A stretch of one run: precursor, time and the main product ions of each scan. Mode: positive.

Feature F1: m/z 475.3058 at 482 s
strong (>30%): 251.047 307.106 363.176 419.231
medium (5-30%): 113.069 169.087 254.936 259.115 309.143 362.227 417.217 420.247 440.216 440.356

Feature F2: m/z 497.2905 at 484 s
strong (>30%): 111.046 126.071 163.905 203.021 313.269 386.146 393.311 394.308 421.228 439.127 441.213
medium (5-30%): 259.199 494.314

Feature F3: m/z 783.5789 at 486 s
strong (>30%): 184.072 393.297
medium (5-30%): 109.104 189.030 190.905 264.267 413.258 427.206 519.255 584.585 619.206 619.695 699.609 783.574

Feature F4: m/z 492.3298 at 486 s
strong (>30%): 251.045 363.169 419.230 420.231 475.295 476.298
medium (5-30%): 162.912 168.038 249.066 364.165 393.163 459.265 474.303 484.097

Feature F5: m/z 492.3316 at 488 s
strong (>30%): 251.053 307.108 363.171 419.238 475.299 476.303
medium (5-30%): 226.903 227.082 258.051 284.815 363.107 372.325 420.242 467.853

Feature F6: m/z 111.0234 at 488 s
strong (>30%): 98.008 99.969 100.015

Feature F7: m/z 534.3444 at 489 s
strong (>30%): 251.045 307.104 363.168 419.235 475.303 476.311
medium (5-30%): 141.133 192.057 206.101 219.866 281.139 308.101 475.242 477.302

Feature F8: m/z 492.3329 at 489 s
strong (>30%): 251.046 307.116 363.175 419.231 475.294
medium (5-30%): 126.090 207.122 235.109 263.042 321.246 323.197 335.232 363.936 475.395

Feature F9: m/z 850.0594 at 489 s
strong (>30%): 284.819 808.011
medium (5-30%): 265.143 309.160 355.073 363.123 450.854 522.332 613.992 618.404 669.602 676.991 806.202 809.007

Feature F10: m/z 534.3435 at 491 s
strong (>30%): 251.045 307.110 363.168 419.238 420.272 475.292 476.296
medium (5-30%): 125.035 235.038 252.045 357.959 364.176 376.205 453.362

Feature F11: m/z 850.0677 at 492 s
strong (>30%): 675.974 808.013 808.989
medium (5-30%): 172.068 190.909 223.071 248.924 297.928 305.992 355.075 372.954 484.743 748.462 786.711

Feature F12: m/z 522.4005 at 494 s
strong (>30%): 184.074 350.377 351.378 382.375
medium (5-30%): 184.044 279.112 352.198 408.403 423.874 457.815 479.358 502.660 504.375 520.369

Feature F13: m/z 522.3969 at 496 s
strong (>30%): 350.372 522.391
medium (5-30%): 97.099 175.012 184.066 185.077 225.034 232.872 299.309 351.017 368.379 375.138 506.391 520.502

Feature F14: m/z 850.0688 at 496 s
strong (>30%): 184.066 807.998
medium (5-30%): 235.134 242.054 303.967 321.109 324.927 373.097 486.378 512.198 541.314 675.985 808.987 832.003

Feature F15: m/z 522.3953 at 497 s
strong (>30%): 350.381 522.394
medium (5-30%): 190.903 196.106 351.379 354.198 368.382 369.393 380.990 434.728 446.977 461.418 479.147 520.274

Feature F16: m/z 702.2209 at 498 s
strong (>30%): 223.067 299.057 355.072 371.100 372.099 373.099 445.118
medium (5-30%): 149.049 207.036 224.062 225.043 281.050 286.007 429.106

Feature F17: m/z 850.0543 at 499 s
strong (>30%): 808.000
medium (5-30%): 106.038 165.112 195.103 197.073 258.081 309.970 353.333 371.127 374.990 382.751 408.285 809.045 850.066

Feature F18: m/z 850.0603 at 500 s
strong (>30%): 808.003
medium (5-30%): 190.902 203.049 233.133 253.082 255.189 273.915 369.357 433.292 563.978 572.842 675.304 808.976 809.013

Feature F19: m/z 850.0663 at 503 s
strong (>30%): 807.994 809.004
medium (5-30%): 168.036 177.132 184.072 345.040 429.102 446.718 563.967 609.234 655.980 676.007 694.821 847.594

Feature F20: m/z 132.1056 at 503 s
strong (>30%): 86.098 87.105 132.104

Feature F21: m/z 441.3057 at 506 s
strong (>30%): 105.068 162.905 167.067 187.100 202.061 293.253 297.098 381.120 381.183 381.357 439.184 439.262
medium (5-30%): 273.941 439.440

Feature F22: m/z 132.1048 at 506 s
strong (>30%): 86.096 132.102
medium (5-30%): 108.015 109.022 118.982

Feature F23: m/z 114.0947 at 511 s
strong (>30%): 114.094
medium (5-30%): 111.515

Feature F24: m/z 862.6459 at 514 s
strong (>30%): 264.269 520.510
medium (5-30%): 252.263 257.266 282.280 284.812 504.501 521.504 538.520 555.389 559.514 844.621 845.602 862.639

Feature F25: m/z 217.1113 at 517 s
strong (>30%): 159.009

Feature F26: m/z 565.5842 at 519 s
strong (>30%): 282.283 310.315
medium (5-30%): 157.083 169.116 190.902 194.048 209.077 249.108 283.273 283.302 299.301 309.327 311.312 537.554

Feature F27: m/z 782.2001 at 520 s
strong (>30%): 782.196
medium (5-30%): 184.079 190.898 299.067 356.072 357.067 361.021 371.104 372.094 373.099 430.083 447.122 505.120 522.135

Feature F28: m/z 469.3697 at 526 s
strong (>30%): 469.374
medium (5-30%): 87.063 95.088 144.112 190.902 231.157 269.142 275.086 301.076 331.914 367.177 393.365 466.435 467.395

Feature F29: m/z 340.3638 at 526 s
strong (>30%): 340.366
medium (5-30%): 83.061 139.108 194.130 220.926 239.992 245.851 282.147 321.110 323.184 338.313
weak (<5%): 143.850

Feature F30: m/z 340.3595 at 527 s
strong (>30%): 262.002 338.186

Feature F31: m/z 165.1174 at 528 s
strong (>30%): 148.113 165.115
medium (5-30%): 120.085 124.091 125.075 125.087

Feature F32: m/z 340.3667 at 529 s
strong (>30%): 97.004 123.042 251.124 268.267 283.119

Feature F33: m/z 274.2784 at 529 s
strong (>30%): 274.279
medium (5-30%): 129.070 167.044 213.113 231.122 258.261

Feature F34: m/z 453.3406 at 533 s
strong (>30%): 101.080 187.038 281.102 284.812 335.155 368.990
medium (5-30%): 190.906 239.237 283.803 285.809 308.817 311.156 339.151 451.370

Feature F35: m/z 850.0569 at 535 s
strong (>30%): 807.997
medium (5-30%): 168.038 178.883 248.918 272.120 284.815 287.992 337.024 359.953 413.813 457.438 569.764 847.641 850.049

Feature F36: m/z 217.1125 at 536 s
strong (>30%): 113.059 173.982 175.958 194.999 200.039

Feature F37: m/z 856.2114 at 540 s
strong (>30%): 856.206
medium (5-30%): 303.062 342.037 355.081 356.073 357.069 362.027 371.101 372.099 373.102 446.119 447.121 448.112 853.270

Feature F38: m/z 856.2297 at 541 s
strong (>30%): 171.079 223.068 341.024 355.065 356.075 357.064 358.081 371.084 371.109 372.109 445.110 448.126 853.241 853.583

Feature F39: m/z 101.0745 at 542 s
strong (>30%): 101.074
medium (5-30%): 100.407 101.178

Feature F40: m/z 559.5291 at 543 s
strong (>30%): 122.062 139.112 174.049 223.077 231.013 286.088 303.161 306.241 342.773 364.773 390.896 437.345 443.874 557.222

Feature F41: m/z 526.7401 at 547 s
strong (>30%): 162.916 190.903 523.609
medium (5-30%): 80.951 132.105 184.885 185.904 192.901 208.918 225.080 256.235 265.137 319.920 524.598

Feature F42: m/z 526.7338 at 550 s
strong (>30%): 190.901 208.918
medium (5-30%): 83.064 148.046 188.927 193.093 199.052 226.049 313.074 324.896 358.183 358.820 362.986 523.608

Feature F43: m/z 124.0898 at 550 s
strong (>30%): 124.087
weak (<5%): 87.884

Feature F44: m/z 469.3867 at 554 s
strong (>30%): 111.117 135.114 173.988 253.103 258.043 283.109 296.158 319.154 323.253 323.316 464.273 466.291 467.164 467.536

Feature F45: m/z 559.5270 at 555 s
strong (>30%): 559.521
medium (5-30%): 87.050 109.063 168.038 183.062 195.059 199.059 216.004 275.956 313.884 343.785 369.373 399.199 428.206

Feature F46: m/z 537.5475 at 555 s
strong (>30%): 252.267 282.276 537.540
medium (5-30%): 191.101 216.998 237.161 253.104 277.140 279.203 281.300 299.304 498.361 503.214 535.469

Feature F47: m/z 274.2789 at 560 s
strong (>30%): 155.071 173.988 216.997 239.084 257.109

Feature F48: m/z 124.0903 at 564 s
strong (>30%): 124.087
weak (<5%): 123.094 124.049

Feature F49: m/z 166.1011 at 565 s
strong (>30%): 83.058 120.085 124.086 147.948

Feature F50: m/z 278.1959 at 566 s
strong (>30%): 234.139

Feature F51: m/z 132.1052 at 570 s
strong (>30%): 86.101 132.102
medium (5-30%): 86.001

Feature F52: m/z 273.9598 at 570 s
strong (>30%): 173.052 173.991 189.165 237.975
medium (5-30%): 161.950

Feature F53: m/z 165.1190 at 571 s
strong (>30%): 83.065 124.087

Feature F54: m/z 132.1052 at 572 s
strong (>30%): 86.097 132.105
medium (5-30%): 100.512

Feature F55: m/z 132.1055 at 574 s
strong (>30%): 132.102
medium (5-30%): 86.094 90.051

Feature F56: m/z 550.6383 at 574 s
strong (>30%): 550.630
medium (5-30%): 101.075 127.112 215.984 223.099 235.013 298.336
weak (<5%): 255.227 267.898 314.308 348.944 355.072 385.276 548.247

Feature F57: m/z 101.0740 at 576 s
strong (>30%): 101.070
medium (5-30%): 100.081

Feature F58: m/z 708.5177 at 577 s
strong (>30%): 495.265 551.329 607.393 663.456 708.514
medium (5-30%): 327.075 383.132 439.210 440.213 496.275 552.325 608.390 664.466 665.460

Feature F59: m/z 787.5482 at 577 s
strong (>30%): 124.088 125.082
medium (5-30%): 123.094 327.076 663.459 664.446
weak (<5%): 439.197 496.278 551.327

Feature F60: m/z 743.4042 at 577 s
strong (>30%): 685.437 686.441
medium (5-30%): 190.905 247.079 251.205 357.199 417.034 625.612 663.473 686.485 687.446 741.390
weak (<5%): 685.250 687.488

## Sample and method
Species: Homo sapiens
Instrument: maXis
Preparation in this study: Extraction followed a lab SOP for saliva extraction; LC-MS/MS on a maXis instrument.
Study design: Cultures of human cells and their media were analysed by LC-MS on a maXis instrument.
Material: cell culture
Method: maXis
Title: Human cell cultures
Keywords: cell cultures, media
